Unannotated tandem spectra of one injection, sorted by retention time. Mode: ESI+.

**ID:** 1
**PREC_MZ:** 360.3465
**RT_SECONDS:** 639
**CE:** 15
m/z          INTENSITY
86.0987      3.0
91.0564      14.6
202.0640     3.1
268.2915     62.6
269.2936     7.4
360.3466     100.0

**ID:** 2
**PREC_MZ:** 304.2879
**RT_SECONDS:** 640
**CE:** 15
m/z          INTENSITY
91.0562      44.3
92.0589      6.9
162.9857     3.5
165.1250     3.1
168.0908     3.6
169.0749     4.8
179.0800     4.5
182.0445     2.5
183.0795     2.6
184.1061     2.5
197.1245     3.4
212.2316     47.8
213.2281     2.7
213.2325     2.3
213.2400     2.3
226.9232     6.9
231.0576     2.3
231.0709     4.4
241.1021     5.0
243.1495     2.5
246.1149     2.5
249.9961     3.2
277.1675     2.5
284.0346     2.0
288.9997     2.4
289.2049     2.1
304.2880     100.0

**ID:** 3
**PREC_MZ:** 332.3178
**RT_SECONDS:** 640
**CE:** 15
m/z          INTENSITY
91.0566      18.0
184.9623     5.2
240.2616     42.7
241.2662     9.2
332.3176     100.0

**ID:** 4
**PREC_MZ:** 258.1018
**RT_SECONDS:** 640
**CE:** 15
m/z          INTENSITY
60.0836      5.1
80.9775      6.8
86.0985      25.4
98.9864      47.5
104.1088     100.0
105.0695     4.2
105.1140     6.0
107.0524     5.6
125.0009     90.9
126.0029     5.0
133.0916     8.2
134.0609     5.8
164.1407     6.1
166.0620     21.8
173.0689     5.1
184.0724     41.2
200.8993     4.1

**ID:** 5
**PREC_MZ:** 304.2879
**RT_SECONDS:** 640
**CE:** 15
m/z          INTENSITY
58.0686      8.1
59.0777      6.2
69.0736      3.6
91.0566      27.7
98.0623      4.7
139.1179     3.2
163.0231     2.7
163.1141     3.2
164.9171     3.0
175.1467     2.7
178.1582     4.0
182.9834     2.6
186.0900     2.6
195.0967     3.9
206.0329     6.4
212.2306     59.1
212.2362     20.5
213.2364     9.8
216.0898     2.7
224.9429     3.0
253.0720     2.5
263.2194     3.0
272.1274     6.5
272.1403     2.6
292.8391     3.5
304.2892     100.0

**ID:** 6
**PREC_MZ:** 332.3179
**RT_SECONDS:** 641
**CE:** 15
m/z          INTENSITY
91.0570      22.7
92.0599      2.3
158.9499     3.1
184.9623     3.0
240.2621     45.1
241.2649     10.6
332.3172     100.0

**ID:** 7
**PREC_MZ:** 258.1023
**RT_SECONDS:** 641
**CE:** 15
m/z          INTENSITY
71.0750      4.9
80.9730      4.4
85.0764      5.8
86.0992      43.4
96.9654      4.2
98.9863      42.0
104.1094     100.0
105.1099     8.1
115.0217     5.8
125.0001     93.7
126.0027     4.5
126.0065     7.5
126.0440     5.8
136.0794     7.8
151.0522     4.6
152.1111     4.6
161.0807     4.6
166.0603     31.4
169.1197     6.0
174.1244     4.2
184.0714     9.4
184.0753     27.6
186.0750     6.0
196.0425     4.4
196.0791     5.2
198.9139     4.4
200.9035     5.4
203.1871     4.2
215.9423     5.8
222.0546     7.0
238.7660     6.2
240.2903     6.6
241.1340     16.7
241.9328     5.8
243.0763     4.8
247.9148     5.8

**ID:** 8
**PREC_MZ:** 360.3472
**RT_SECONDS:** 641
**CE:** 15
m/z          INTENSITY
65.0419      2.4
91.0564      15.6
128.0382     2.1
182.9825     2.2
224.9202     2.0
229.0819     2.0
268.2919     47.3
268.7541     2.3
269.2927     6.3
341.2805     2.5
360.3468     100.0

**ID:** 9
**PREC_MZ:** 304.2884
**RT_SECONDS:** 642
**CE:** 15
m/z          INTENSITY
91.0565      25.6
91.0668      5.5
92.0614      3.8
93.9191      2.9
138.0554     4.0
140.9543     5.2
155.0742     3.8
159.1195     5.7
173.0833     4.0
198.9047     3.2
212.2316     68.9
243.1405     4.0
247.1148     4.0
265.0660     4.7
270.7146     4.2
275.1735     4.2
286.1162     2.8
286.1700     3.7
288.1082     6.3
289.1876     3.1
289.2153     3.4
291.1997     4.8
304.2879     100.0

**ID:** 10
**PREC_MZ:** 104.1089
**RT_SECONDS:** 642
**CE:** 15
m/z          INTENSITY
50.5800      100.0

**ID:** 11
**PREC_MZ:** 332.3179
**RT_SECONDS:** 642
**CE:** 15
m/z          INTENSITY
91.0572      14.3
184.9644     4.9
240.2621     43.6
241.2652     8.4
332.3180     100.0

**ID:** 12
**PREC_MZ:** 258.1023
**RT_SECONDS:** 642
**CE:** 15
m/z          INTENSITY
71.0747      4.1
86.0993      54.4
98.9856      24.0
101.0098     6.1
104.1086     100.0
105.1126     25.8
114.0930     5.3
122.0726     5.3
124.0640     4.5
124.9995     87.9
126.0047     16.5
134.0441     4.6
138.9513     10.7
144.0639     4.3
146.0926     6.4
166.0613     6.3
168.0277     7.8
173.0390     4.8
174.1272     11.2
184.0717     35.9
185.0770     5.0
198.1441     4.1
198.9078     4.6
201.0815     6.3
207.0528     12.6
240.1548     4.3
240.2614     4.3
245.1348     50.2

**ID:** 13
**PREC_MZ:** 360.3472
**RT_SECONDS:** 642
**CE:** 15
m/z          INTENSITY
91.0569      17.4
182.1166     2.0
213.2369     2.3
220.1632     2.5
252.1022     1.9
254.2386     2.0
262.0919     1.8
268.2861     9.8
268.2921     37.8
269.2938     3.8
269.2983     2.1
347.0567     1.6
360.3470     100.0

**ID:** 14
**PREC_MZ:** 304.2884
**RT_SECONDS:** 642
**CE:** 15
m/z          INTENSITY
91.0571      40.0
92.0593      4.6
164.1041     4.6
172.0885     9.1
196.9431     3.7
202.0587     2.9
212.2337     58.6
213.2379     20.7
227.0256     4.6
240.9344     3.3
251.0969     2.5
268.9780     6.2
272.1692     3.7
285.0941     5.4
304.2892     100.0

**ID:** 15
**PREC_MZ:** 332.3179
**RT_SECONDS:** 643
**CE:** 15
m/z          INTENSITY
91.0566      20.7
240.2624     41.9
241.2666     6.4
332.3176     100.0

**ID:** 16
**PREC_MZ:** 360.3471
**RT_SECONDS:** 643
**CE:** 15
m/z          INTENSITY
91.0564      19.6
124.9302     2.0
178.0841     2.2
187.1022     2.8
193.1646     2.0
210.1917     2.0
215.1128     1.8
268.2911     43.4
269.2928     8.5
269.2992     3.1
270.2978     2.1
360.3464     100.0

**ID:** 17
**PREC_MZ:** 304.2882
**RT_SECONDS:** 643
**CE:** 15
m/z          INTENSITY
70.0671      1.5
79.0598      2.6
84.0466      3.4
91.0547      8.3
91.0583      10.1
92.0331      2.3
112.0396     2.5
113.1211     1.5
137.0706     2.0
140.0966     1.8
178.0189     4.1
199.0711     2.0
200.0683     1.6
200.1080     1.5
204.0757     2.0
204.9745     2.2
212.2334     24.1
213.2335     7.9
222.0388     1.1
222.8096     1.4
227.9649     1.1
228.0775     1.3
229.1520     1.3
230.0687     1.6
230.0917     3.0
236.1457     2.4
251.1080     1.2
252.1293     1.1
261.0927     2.3
261.2164     1.2
282.1342     1.2
284.1789     1.5
288.2061     2.6
289.1856     3.4
293.9659     2.4
304.2887     100.0

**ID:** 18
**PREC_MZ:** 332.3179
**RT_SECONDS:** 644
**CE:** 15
m/z          INTENSITY
91.0572      21.8
240.2629     46.8
241.2661     10.9
332.3175     100.0

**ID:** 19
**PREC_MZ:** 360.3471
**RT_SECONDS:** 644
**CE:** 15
m/z          INTENSITY
91.0564      10.1
159.1147     2.8
227.1944     2.2
232.8433     3.0
255.2119     2.5
268.2905     52.4
269.2934     3.7
269.2986     2.9
360.3463     100.0

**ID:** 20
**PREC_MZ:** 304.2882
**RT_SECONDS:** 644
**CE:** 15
m/z          INTENSITY
66.0966      2.0
91.0565      29.6
152.0813     2.1
164.9199     2.3
170.0708     2.3
191.9447     2.6
194.2077     2.3
203.9293     2.1
207.0085     4.3
210.9306     3.6
212.2332     48.1
213.2336     7.4
213.2399     2.2
214.2386     2.5
230.2419     3.0
238.0764     2.7
241.1280     3.0
254.9529     2.1
255.9769     2.0
278.0911     3.1
290.1677     2.0
304.2888     100.0

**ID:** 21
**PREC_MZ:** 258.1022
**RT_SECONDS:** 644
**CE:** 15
m/z          INTENSITY
77.0412      22.6
86.0988      75.5
98.9862      64.6
104.1086     92.2
122.0878     25.5
124.9985     100.0
127.0036     16.7
131.0690     33.3
138.9518     15.7
140.0583     24.5
140.9473     17.7
141.0680     30.4
148.1108     22.6
155.0841     22.6
166.0589     30.3
166.0652     61.4
167.0652     22.6
174.0535     36.3
183.0519     16.7
184.0678     37.3
186.0087     31.4
186.1249     21.6
198.0464     19.6
198.9182     19.6
200.1025     40.2
200.2508     26.4
211.1006     20.6
212.1348     15.7
213.1538     25.5
218.9214     17.7
223.0458     39.2
239.1338     19.6
240.0626     21.6
241.9210     33.3

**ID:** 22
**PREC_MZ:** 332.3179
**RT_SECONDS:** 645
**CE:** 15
m/z          INTENSITY
91.0571      23.0
240.2615     50.8
241.2630     11.2
332.3175     100.0

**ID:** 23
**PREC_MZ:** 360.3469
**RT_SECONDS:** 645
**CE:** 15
m/z          INTENSITY
91.0566      15.9
92.0584      2.7
244.9529     2.5
249.2862     1.6
268.2910     34.2
268.3334     1.7
268.9554     1.5
269.2856     1.6
269.2947     8.4
347.2408     1.7
360.3468     100.0

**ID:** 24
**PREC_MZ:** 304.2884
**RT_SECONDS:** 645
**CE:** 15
m/z          INTENSITY
84.0839      2.5
91.0580      22.6
92.0608      2.1
115.0568     2.2
122.0739     2.4
128.0585     2.1
135.0702     4.8
176.0822     2.4
187.0744     2.5
192.0719     2.7
192.1325     4.5
197.0068     2.0
197.0686     2.2
198.0296     2.9
199.0679     2.9
209.9339     3.4
212.2329     46.4
213.2378     8.0
216.9908     2.6
246.1321     2.5
281.2539     4.2
304.2893     100.0

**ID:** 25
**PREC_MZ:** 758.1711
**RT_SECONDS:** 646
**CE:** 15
m/z          INTENSITY
73.0514      4.2
147.0654     22.9
149.0442     9.0
207.0274     23.3
221.0761     14.5
221.0806     27.2
222.0840     4.0
223.0816     4.2
267.9940     6.6
281.0418     100.0
282.0393     14.4
282.0453     21.9
283.0381     23.4
299.0521     5.7
326.9495     4.0
326.9577     12.0
341.0045     37.3
342.0008     9.2
342.0064     4.7
355.0563     22.2
416.9974     5.1
429.0699     8.5
430.0714     7.3
503.0792     27.7
504.0732     7.5
504.0824     4.4
505.0739     6.2
642.1890     5.9
747.3819     6.1
758.1702     27.3

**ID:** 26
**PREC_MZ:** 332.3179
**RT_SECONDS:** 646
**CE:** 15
m/z          INTENSITY
91.0567      19.4
240.2618     51.0
241.2655     6.2
242.2690     2.6
332.3178     100.0

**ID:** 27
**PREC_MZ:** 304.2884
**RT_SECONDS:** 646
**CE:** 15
m/z          INTENSITY
84.0469      2.8
91.0576      22.6
106.0666     2.5
121.0772     3.1
160.0647     2.5
177.1376     4.9
212.2339     62.1
213.2419     4.8
216.0971     3.1
217.1573     2.5
245.2604     3.3
251.1323     3.6
262.1674     3.6
270.1238     4.2
280.0959     3.9
286.2077     3.0
304.2879     100.0

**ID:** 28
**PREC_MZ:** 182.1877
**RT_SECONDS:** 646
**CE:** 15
m/z          INTENSITY
98.9862      91.1
121.0726     31.1
122.9568     57.8
135.0934     100.0
138.0681     84.4
148.9541     37.8
153.0705     33.3
153.1034     75.5
168.0465     60.0
182.1855     84.4

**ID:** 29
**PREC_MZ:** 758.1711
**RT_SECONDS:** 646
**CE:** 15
m/z          INTENSITY
147.0644     74.7
207.0250     19.4
207.0303     19.5
221.0789     45.4
221.0850     13.0
223.0778     10.1
265.0097     17.4
266.9860     18.8
267.9938     16.2
268.9901     9.5
281.0370     88.7
281.0445     100.0
282.0424     25.7
283.0454     13.0
326.9460     11.9
326.9543     17.2
340.9982     43.1
341.0061     62.3
342.0031     26.9
343.0001     20.2
344.0013     10.1
355.0573     33.4
365.7922     9.7
402.9664     10.9
415.0151     20.9
429.0662     39.4
431.0635     12.3
503.0834     22.9
504.0787     28.7
504.0880     14.6
525.6403     12.3
558.1771     21.6
743.2492     10.5
748.9062     10.9
750.2872     11.3
758.1727     48.4

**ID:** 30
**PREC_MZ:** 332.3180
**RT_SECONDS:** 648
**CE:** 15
m/z          INTENSITY
91.0567      27.7
158.9492     3.2
184.9636     5.1
240.2620     55.6
241.2661     9.8
332.3177     100.0

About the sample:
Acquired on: Waters SYNAPT G2-S
